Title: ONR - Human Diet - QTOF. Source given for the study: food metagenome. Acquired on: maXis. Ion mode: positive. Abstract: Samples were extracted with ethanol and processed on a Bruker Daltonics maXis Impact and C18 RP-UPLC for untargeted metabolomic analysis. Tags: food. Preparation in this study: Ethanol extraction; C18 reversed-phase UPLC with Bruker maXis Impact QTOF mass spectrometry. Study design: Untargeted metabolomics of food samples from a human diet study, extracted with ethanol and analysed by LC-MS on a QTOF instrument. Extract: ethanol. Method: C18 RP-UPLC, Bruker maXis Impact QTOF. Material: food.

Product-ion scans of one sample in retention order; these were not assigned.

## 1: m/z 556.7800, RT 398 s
356.180 (2) / 397.698 (2) / 412.724 (6) / 413.223 (4) / 426.717 (3) / 439.723 (2) / 441.233 (2) / 454.240 (6) / 454.746 (2) / 455.243 (2)
469.256 (2) / 482.753 (3) / 489.749 (4) / 496.754 (9) / 497.248 (6) / 497.753 (2) / 502.272 (2) / 503.756 (2) / 510.783 (9) / 511.287 (8)
524.781 (100) / 525.282 (68) / 525.785 (22) / 526.288 (4) / 526.781 (4) / 547.773 (2) / 548.275 (3) / 556.778 (9)

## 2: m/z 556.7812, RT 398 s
356.190 (5) / 376.678 (4) / 388.222 (3) / 405.713 (3) / 406.207 (4) / 411.693 (4) / 412.724 (6) / 413.229 (4) / 437.261 (5) / 440.227 (3)
454.243 (6) / 468.239 (6) / 469.765 (4) / 475.250 (4) / 475.735 (6) / 482.757 (5) / 497.248 (5) / 503.765 (3) / 510.780 (10) / 511.284 (6)
524.780 (100) / 525.284 (59) / 525.785 (27) / 526.286 (6) / 526.780 (7) / 527.289 (4) / 547.773 (4) / 556.782 (17)

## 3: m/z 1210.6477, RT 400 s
104.107 (4) / 129.101 (4) / 245.129 (9) / 300.167 (4) / 392.197 (14) / 431.219 (5) / 447.246 (5) / 481.226 (8) / 511.268 (4) / 539.267 (16)
578.279 (3) / 579.283 (4) / 594.318 (7) / 668.368 (3) / 691.364 (3) / 697.352 (6) / 698.331 (3) / 725.344 (19) / 726.344 (10) / 838.427 (15)
839.430 (7) / 893.485 (2) / 966.532 (2) / 969.472 (12) / 970.475 (7) / 1082.569 (9) / 1083.561 (7) / 1210.653 (100)

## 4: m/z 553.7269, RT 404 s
130.063 (15) / 184.074 (5) / 278.911 (5) / 359.140 (7) / 365.164 (5) / 445.181 (6) / 486.690 (12) / 500.697 (11) / 501.221 (6) / 507.739 (6)
521.730 (100) / 522.232 (63) / 522.293 (6) / 522.736 (32) / 523.229 (6) / 524.788 (5) / 525.278 (9) / 553.730 (8)

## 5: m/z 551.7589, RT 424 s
114.089 (5) / 130.065 (9) / 337.178 (3) / 337.272 (3) / 378.673 (3) / 379.174 (4) / 407.700 (5) / 450.191 (3) / 461.207 (4) / 463.216 (6)
464.244 (6) / 484.724 (9) / 485.214 (4) / 491.726 (6) / 498.732 (5) / 505.759 (6) / 506.264 (4) / 519.758 (100) / 520.258 (64) / 520.767 (19)
521.255 (5) / 521.750 (4) / 522.259 (5) / 551.759 (12)

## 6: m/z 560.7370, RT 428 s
130.064 (7) / 170.063 (2) / 392.678 (5) / 422.697 (2) / 441.204 (3) / 441.707 (4) / 449.214 (4) / 455.205 (3) / 456.687 (5) / 458.199 (4)
458.700 (6) / 463.703 (3) / 464.204 (3) / 471.207 (3) / 473.219 (5) / 490.733 (2) / 493.703 (5) / 494.194 (4) / 505.741 (3) / 514.738 (12)
515.238 (5) / 516.241 (3) / 528.738 (100) / 529.240 (64) / 529.741 (26) / 530.239 (12) / 530.732 (4) / 560.738 (20)

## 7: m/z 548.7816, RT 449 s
321.657 (1) / 355.172 (1) / 356.181 (4) / 356.683 (1) / 370.179 (2) / 377.182 (1) / 397.701 (1) / 411.719 (2) / 412.216 (1) / 412.722 (4)
413.231 (2) / 421.699 (3) / 422.204 (2) / 426.727 (1) / 428.711 (1) / 429.227 (1) / 461.250 (1) / 461.751 (1) / 469.258 (2) / 478.241 (6)
478.747 (4) / 479.253 (1) / 526.277 (1) / 534.785 (13) / 535.287 (5) / 535.788 (3) / 540.273 (2) / 548.782 (100)

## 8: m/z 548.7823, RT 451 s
313.149 (1) / 355.174 (2) / 356.181 (3) / 356.681 (2) / 397.699 (1) / 398.201 (1) / 411.716 (2) / 412.216 (2) / 412.723 (5) / 413.224 (2)
417.712 (1) / 421.701 (3) / 422.203 (2) / 428.710 (2) / 429.717 (1) / 461.249 (3) / 461.755 (1) / 469.263 (2) / 478.242 (7) / 478.745 (4)
479.247 (1) / 485.253 (1) / 534.785 (10) / 535.286 (7) / 535.786 (2) / 536.285 (1) / 539.777 (2) / 548.782 (100)

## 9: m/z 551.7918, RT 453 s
355.174 (2) / 356.185 (7) / 356.684 (4) / 369.676 (3) / 370.186 (2) / 412.214 (4) / 412.727 (7) / 413.223 (2) / 413.727 (3) / 421.704 (8)
422.204 (4) / 461.252 (2) / 461.752 (3) / 469.267 (4) / 478.249 (7) / 478.753 (3) / 485.243 (3) / 486.267 (2) / 491.746 (3) / 534.786 (18)
535.294 (5) / 535.795 (2) / 539.775 (3) / 540.279 (2) / 548.783 (100) / 549.284 (62) / 549.786 (38) / 550.286 (13)

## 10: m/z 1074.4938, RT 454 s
1074.494 (100)

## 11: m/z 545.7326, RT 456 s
130.065 (14) / 135.003 (3) / 170.058 (3) / 379.165 (4) / 385.679 (4) / 389.161 (3) / 401.682 (3) / 409.671 (5) / 412.727 (3) / 438.701 (3)
466.221 (7) / 466.722 (9) / 467.205 (3) / 474.192 (3) / 475.200 (3) / 481.210 (7) / 481.702 (5) / 482.196 (4) / 503.154 (3) / 523.211 (3)
531.732 (11) / 532.239 (10) / 532.733 (3) / 533.238 (3) / 536.729 (3) / 542.338 (3) / 543.338 (3) / 545.732 (100)

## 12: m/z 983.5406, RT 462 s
500.255 (1) / 500.758 (1) / 983.541 (100)

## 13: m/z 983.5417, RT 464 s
500.256 (3) / 500.758 (2) / 501.259 (1) / 983.541 (100)

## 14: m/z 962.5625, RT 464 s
183.149 (14) / 211.144 (37) / 245.131 (26) / 344.200 (21) / 358.213 (100) / 359.216 (20) / 392.199 (14) / 443.302 (20) / 457.283 (15) / 471.297 (60)
472.301 (17) / 505.283 (29) / 602.338 (56) / 603.341 (17) / 604.351 (27) / 618.365 (16) / 701.405 (15) / 715.422 (61) / 716.424 (25) / 717.431 (22)
749.405 (17) / 814.490 (58) / 815.494 (27) / 848.475 (28) / 849.478 (12) / 862.490 (26) / 933.564 (13) / 962.561 (48)

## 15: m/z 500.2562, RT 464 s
314.662 (3) / 316.660 (2) / 356.185 (5) / 356.684 (3) / 363.189 (2) / 364.196 (6) / 364.697 (5) / 378.693 (2) / 380.181 (2) / 391.203 (2)
391.701 (2) / 411.722 (2) / 412.728 (5) / 413.225 (3) / 413.725 (2) / 420.738 (4) / 421.246 (2) / 429.718 (5) / 430.218 (4) / 436.723 (2)
437.225 (2) / 477.747 (2) / 486.259 (11) / 486.760 (5) / 487.257 (3) / 491.252 (4) / 491.749 (2) / 500.256 (100)

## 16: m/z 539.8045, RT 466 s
339.190 (1) / 356.184 (2) / 363.187 (2) / 370.180 (1) / 371.200 (1) / 395.729 (2) / 396.233 (1) / 412.723 (6) / 413.226 (3) / 418.217 (1)
419.731 (5) / 420.229 (2) / 452.271 (3) / 469.265 (7) / 469.766 (3) / 470.272 (1) / 476.272 (5) / 476.777 (2) / 477.277 (1) / 483.265 (1)
517.797 (1) / 525.807 (10) / 526.311 (6) / 526.809 (3) / 530.801 (2) / 531.301 (1) / 537.333 (1) / 539.804 (100)

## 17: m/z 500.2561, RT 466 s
323.669 (5) / 334.143 (3) / 356.175 (5) / 363.196 (4) / 364.190 (3) / 368.685 (3) / 369.190 (4) / 370.183 (4) / 412.727 (7) / 425.722 (4)
447.221 (4) / 486.263 (7) / 486.760 (6) / 491.245 (4) / 500.256 (100)

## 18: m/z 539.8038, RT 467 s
86.096 (2) / 324.657 (2) / 339.188 (2) / 356.181 (2) / 362.199 (2) / 363.189 (2) / 371.202 (2) / 395.730 (3) / 409.729 (2) / 410.719 (2)
412.718 (5) / 413.224 (5) / 418.718 (2) / 419.731 (3) / 420.235 (3) / 426.723 (2) / 433.738 (2) / 452.273 (2) / 452.773 (3) / 453.277 (2)
469.263 (8) / 469.766 (7) / 476.272 (5) / 476.769 (3) / 525.806 (16) / 526.311 (9) / 537.331 (14) / 539.805 (100)

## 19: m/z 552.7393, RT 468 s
130.066 (17) / 131.065 (3) / 239.158 (2) / 312.148 (2) / 351.157 (2) / 364.664 (2) / 392.680 (2) / 416.679 (4) / 417.173 (5) / 417.673 (3)
418.171 (2) / 458.701 (3) / 473.223 (7) / 473.725 (2) / 474.222 (2) / 481.707 (2) / 482.204 (3) / 483.200 (2) / 488.206 (3) / 488.708 (5)
530.236 (3) / 538.739 (6) / 539.244 (7) / 539.744 (2) / 543.733 (2) / 544.238 (3) / 550.632 (8) / 552.740 (100)

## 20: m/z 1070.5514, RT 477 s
543.769 (1) / 1070.552 (100)

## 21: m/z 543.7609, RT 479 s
130.065 (15) / 170.062 (3) / 200.953 (4) / 343.175 (2) / 363.690 (4) / 364.669 (2) / 386.196 (2) / 407.707 (3) / 425.196 (2) / 464.239 (4)
470.216 (3) / 473.221 (5) / 473.720 (8) / 478.735 (2) / 479.225 (7) / 479.735 (3) / 504.192 (2) / 521.250 (3) / 521.757 (4) / 529.769 (6)
530.262 (16) / 530.759 (3) / 543.761 (100)

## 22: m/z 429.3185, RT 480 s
90.979 (3) / 158.964 (3) / 311.295 (11) / 429.319 (100)

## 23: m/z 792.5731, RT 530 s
135.114 (4) / 146.982 (7) / 155.012 (3) / 184.073 (98) / 185.078 (6) / 186.080 (4) / 265.250 (6) / 267.268 (3) / 339.289 (4) / 341.305 (7)
352.284 (4) / 354.297 (2) / 604.536 (3) / 605.548 (100) / 606.555 (39) / 607.558 (10) / 733.518 (5) / 734.524 (2)

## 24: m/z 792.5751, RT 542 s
81.070 (3) / 86.097 (2) / 123.118 (2) / 124.999 (3) / 146.981 (8) / 184.073 (100) / 185.076 (11) / 186.080 (4) / 265.251 (3) / 267.271 (4)
339.289 (6) / 341.307 (7) / 352.284 (6) / 604.536 (3) / 605.551 (88) / 606.556 (29) / 607.552 (7) / 614.517 (2) / 733.518 (6) / 734.521 (2)
737.511 (3) / 789.611 (2)

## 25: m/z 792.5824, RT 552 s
83.086 (3) / 95.084 (3) / 109.101 (5) / 125.000 (4) / 146.983 (9) / 149.132 (3) / 184.073 (100) / 185.077 (6) / 247.246 (3) / 265.252 (7)
267.015 (3) / 267.266 (5) / 339.291 (4) / 341.304 (9) / 352.281 (6) / 427.306 (3) / 437.293 (5) / 469.314 (3) / 515.321 (4) / 604.545 (4)
605.551 (88) / 606.554 (38) / 607.558 (9) / 613.517 (4) / 733.520 (4) / 734.526 (2) / 737.508 (3) / 792.585 (7)

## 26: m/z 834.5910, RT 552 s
146.981 (49) / 184.073 (100) / 185.079 (5) / 208.001 (8) / 267.265 (6) / 279.011 (4) / 279.267 (5) / 462.338 (5) / 561.518 (5) / 577.513 (6)
619.311 (9) / 629.549 (9) / 649.505 (7) / 651.532 (27) / 652.533 (29) / 653.551 (6) / 655.561 (5) / 707.494 (17) / 708.505 (12) / 723.490 (4)
747.495 (15) / 748.503 (6) / 766.572 (31) / 767.573 (27) / 774.542 (7) / 775.523 (22) / 776.532 (13) / 834.603 (38)

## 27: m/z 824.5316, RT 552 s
146.980 (6) / 184.073 (100) / 185.075 (6) / 186.082 (3) / 195.100 (2) / 640.610 (3) / 641.615 (2) / 707.499 (12) / 708.495 (6) / 764.585 (7)
766.570 (17) / 767.576 (10) / 768.573 (3) / 822.558 (2) / 822.662 (4)

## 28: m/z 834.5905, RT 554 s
86.097 (5) / 121.102 (7) / 123.119 (6) / 133.103 (5) / 146.981 (42) / 184.073 (100) / 185.078 (8) / 207.997 (8) / 279.266 (8) / 339.291 (5)
341.304 (7) / 575.501 (5) / 629.541 (7) / 651.531 (29) / 652.535 (11) / 653.538 (9) / 655.577 (9) / 707.497 (32) / 708.501 (6) / 711.571 (4)
722.560 (5) / 747.490 (15) / 748.497 (10) / 766.574 (29) / 767.566 (28) / 775.520 (27) / 776.525 (11) / 834.594 (32)

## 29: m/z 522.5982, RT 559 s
184.072 (26) / 298.345 (5) / 481.246 (8) / 482.243 (7) / 519.387 (4) / 522.598 (100)

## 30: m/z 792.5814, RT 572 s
95.087 (3) / 111.117 (3) / 146.981 (8) / 184.073 (100) / 185.076 (11) / 186.077 (2) / 265.252 (4) / 267.268 (4) / 306.280 (2) / 341.306 (4)
352.287 (4) / 604.537 (3) / 605.550 (78) / 606.556 (36) / 607.553 (7) / 613.520 (3) / 733.517 (5) / 734.527 (3) / 737.514 (3) / 792.592 (4)

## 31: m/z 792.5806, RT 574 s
86.095 (2) / 109.103 (2) / 121.102 (2) / 135.115 (2) / 146.981 (8) / 184.073 (100) / 185.077 (7) / 186.075 (4) / 265.253 (6) / 267.266 (3)
339.290 (4) / 341.307 (6) / 342.308 (2) / 352.286 (2) / 604.542 (3) / 605.550 (82) / 606.553 (43) / 607.557 (7) / 613.518 (2) / 733.514 (6)
734.520 (3) / 737.513 (2) / 789.610 (2) / 792.589 (5)

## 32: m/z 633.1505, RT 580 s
123.043 (3) / 137.058 (2) / 184.073 (2) / 193.082 (3) / 223.061 (3) / 281.051 (2) / 283.262 (2) / 285.011 (2) / 286.010 (2) / 299.057 (2)
300.059 (2) / 301.060 (2) / 355.073 (4) / 356.077 (3) / 357.066 (7) / 358.071 (2) / 631.450 (4) / 631.492 (4) / 633.151 (100)

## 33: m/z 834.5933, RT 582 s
86.096 (5) / 95.086 (3) / 125.006 (2) / 146.982 (18) / 164.990 (2) / 184.073 (100) / 185.078 (6) / 208.002 (4) / 575.505 (2) / 629.548 (5)
649.533 (3) / 651.538 (16) / 652.531 (5) / 653.544 (2) / 707.499 (10) / 747.490 (8) / 748.500 (2) / 766.570 (9) / 767.571 (5) / 774.544 (3)
775.524 (14) / 776.527 (5) / 831.658 (2) / 834.593 (18)

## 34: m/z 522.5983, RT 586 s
104.108 (3) / 109.101 (2) / 123.042 (4) / 124.999 (3) / 184.074 (15) / 184.889 (2) / 195.061 (2) / 219.098 (2) / 249.108 (2) / 270.318 (3)
298.349 (6) / 520.384 (2) / 522.598 (100)

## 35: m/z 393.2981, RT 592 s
86.097 (4) / 149.023 (28) / 184.071 (5) / 184.886 (6) / 264.269 (6) / 281.166 (6) / 391.209 (5) / 393.298 (100)

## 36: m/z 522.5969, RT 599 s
123.039 (2) / 184.073 (14) / 223.094 (3) / 519.280 (2) / 519.385 (2) / 522.598 (100)

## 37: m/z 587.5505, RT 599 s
184.073 (3) / 184.888 (3) / 209.082 (3) / 475.999 (2) / 558.010 (3) / 587.548 (100)

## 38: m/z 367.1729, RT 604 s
109.063 (72) / 181.083 (52) / 184.075 (45) / 209.080 (72) / 237.109 (100) / 307.152 (44) / 324.325 (66)

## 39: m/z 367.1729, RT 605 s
123.041 (68) / 181.082 (100) / 183.064 (59) / 184.887 (83) / 307.145 (62) / 365.191 (96)

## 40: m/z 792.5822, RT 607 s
86.097 (3) / 95.085 (4) / 109.101 (4) / 121.101 (3) / 123.115 (4) / 135.118 (2) / 146.983 (7) / 184.072 (100) / 185.077 (9) / 265.253 (6)
267.268 (4) / 339.290 (4) / 341.306 (5) / 352.284 (4) / 354.300 (3) / 604.537 (7) / 605.551 (88) / 606.555 (40) / 607.554 (6) / 613.525 (3)
733.515 (6) / 734.516 (4) / 737.514 (4) / 792.585 (8)

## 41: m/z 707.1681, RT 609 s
149.064 (2) / 184.073 (7) / 223.060 (1) / 225.040 (2) / 285.010 (2) / 287.005 (1) / 299.058 (2) / 341.013 (2) / 343.014 (2) / 344.013 (3)
355.068 (3) / 356.078 (3) / 357.068 (4) / 359.029 (2) / 372.100 (1) / 373.105 (2) / 565.560 (2) / 705.458 (2) / 705.573 (1) / 707.169 (100)

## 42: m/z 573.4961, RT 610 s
123.042 (7) / 179.070 (3) / 311.149 (3) / 571.462 (8) / 571.582 (3) / 573.496 (100)

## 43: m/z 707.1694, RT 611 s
184.073 (6) / 223.062 (3) / 225.051 (3) / 284.815 (3) / 285.014 (2) / 299.064 (2) / 355.073 (3) / 356.072 (3) / 357.067 (7) / 359.028 (4)
705.494 (3) / 707.167 (100)

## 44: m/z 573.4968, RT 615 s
81.069 (6) / 181.084 (6) / 184.892 (5) / 221.111 (6) / 295.151 (6) / 515.445 (6) / 571.388 (5) / 571.463 (16) / 573.495 (100)

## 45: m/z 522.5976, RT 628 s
123.043 (4) / 177.090 (2) / 181.083 (3) / 184.072 (15) / 184.887 (2) / 209.081 (4) / 237.114 (2) / 270.317 (2) / 279.121 (3) / 519.372 (3)
522.598 (100)

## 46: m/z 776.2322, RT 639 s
73.046 (6) / 184.073 (100) / 185.075 (9) / 221.082 (6) / 223.064 (24) / 225.047 (8) / 267.000 (6) / 281.050 (15) / 282.053 (9) / 285.010 (17)
297.081 (6) / 299.062 (32) / 300.060 (7) / 301.060 (8) / 341.019 (14) / 342.019 (9) / 355.070 (71) / 356.070 (23) / 357.068 (17) / 359.027 (21)
360.031 (8) / 371.101 (38) / 372.101 (7) / 415.030 (7) / 429.085 (21) / 431.084 (6) / 445.123 (8) / 774.604 (9)

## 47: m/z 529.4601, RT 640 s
123.043 (10) / 137.058 (7) / 190.898 (12) / 191.068 (8) / 195.093 (6) / 197.081 (5) / 237.111 (6) / 249.112 (5) / 473.403 (8) / 527.390 (9)
527.438 (15) / 529.458 (100)

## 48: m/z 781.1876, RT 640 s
104.112 (3) / 146.981 (8) / 147.066 (3) / 184.073 (66) / 197.079 (7) / 223.061 (5) / 224.068 (4) / 251.125 (3) / 282.054 (4) / 295.154 (3)
297.081 (4) / 300.057 (3) / 301.062 (5) / 341.019 (7) / 355.068 (8) / 356.074 (7) / 357.072 (11) / 359.026 (7) / 389.305 (4) / 391.323 (9)
392.323 (3) / 429.090 (4) / 431.085 (3) / 598.547 (4) / 722.555 (4) / 723.508 (3) / 777.571 (3) / 781.189 (100)

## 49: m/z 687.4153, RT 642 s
181.082 (3) / 191.064 (2) / 196.107 (3) / 251.125 (3) / 255.119 (3) / 276.205 (2) / 311.148 (3) / 329.154 (4) / 381.191 (2) / 437.218 (2)
684.958 (3) / 685.437 (31) / 685.566 (7) / 687.417 (100)

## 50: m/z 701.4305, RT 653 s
209.079 (6) / 223.059 (4) / 309.129 (4) / 325.168 (4) / 339.292 (6) / 353.125 (4) / 600.499 (4) / 602.526 (4) / 603.532 (16) / 605.536 (4)
698.379 (4) / 699.321 (5) / 699.352 (5) / 701.430 (100)

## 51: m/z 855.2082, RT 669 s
223.064 (14) / 225.041 (6) / 250.010 (5) / 281.049 (5) / 283.045 (5) / 285.008 (5) / 299.064 (9) / 300.061 (6) / 341.015 (7) / 343.016 (5)
355.073 (28) / 356.069 (21) / 357.068 (20) / 358.067 (7) / 359.030 (9) / 361.023 (12) / 429.089 (8) / 430.089 (9) / 431.083 (7) / 853.703 (6)
855.208 (100)
